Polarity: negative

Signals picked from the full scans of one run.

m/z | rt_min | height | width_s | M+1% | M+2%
145.929 | 7.94 | 1.5e1 | 7 | - | -
307.846 | 7.95 | 4.1e0 | 5 | - | -
206.971 | 7.96 | 1.8e1 | 8 | - | -
352.857 | 7.96 | 1.1e1 | 5 | - | -
555.273 | 7.96 | 8.1e0 | 4 | - | -
190.922 | 7.97 | 1.1e1 | 3 | - | -
178.980 | 7.97 | 1.0e1 | 5 | - | -
126.885 | 7.97 | 4.1e0 | 4 | - | -
113.933 | 7.97 | 3.0e0 | 5 | - | -
562.093 | 7.98 | 2.7e1 | 10 | - | -
173.872 | 7.98 | 2.0e1 | 8 | - | -
103.919 | 7.99 | 1.9e1 | 9 | - | -
533.125 | 8.00 | 5.1e0 | 5 | - | -
162.835 | 8.02 | 6.1e0 | 9 | - | -
160.838 | 8.03 | 5.1e0 | 2 | - | -
117.929 | 8.04 | 2.2e1 | 11 | - | -
125.875 | 8.04 | 1.8e1 | 6 | - | -
145.936 | 8.04 | 1.0e1 | 7 | - | -
101.931 | 8.04 | 6.1e0 | 5 | - | -
144.921 | 8.06 | 2.3e1 | 9 | - | -
217.865 | 8.06 | 9.6e0 | 5 | - | -
113.924 | 8.06 | 4.1e0 | 3 | - | -
128.931 | 8.06 | 3.0e0 | 4 | - | -
118.996 | 8.07 | 7.1e0 | 3 | - | -
215.866 | 8.07 | 5.1e0 | 6 | - | -
101.938 | 8.08 | 9.3e0 | 3 | - | -
162.977 | 8.08 | 1.0e1 | 7 | - | -
127.867 | 8.08 | 1.0e1 | 10 | - | -
118.989 | 8.08 | 6.1e0 | 5 | - | -
173.875 | 8.09 | 1.5e1 | 5 | - | -
117.926 | 8.10 | 2.2e1 | 3 | - | -
183.015 | 8.10 | 1.5e1 | 3 | - | -
118.930 | 8.11 | 7.6e0 | 9 | - | -
122.893 | 8.12 | 6.1e0 | 7 | - | -
117.930 | 8.13 | 2.8e1 | 3 | - | -
134.896 | 8.13 | 1.7e1 | 7 | - | -
137.009 | 8.13 | 3.2e1 | 22 | - | -
517.099 | 8.14 | 6.1e0 | 5 | - | -
144.919 | 8.15 | 2.0e1 | 4 | - | -
173.870 | 8.15 | 1.7e1 | 4 | - | -
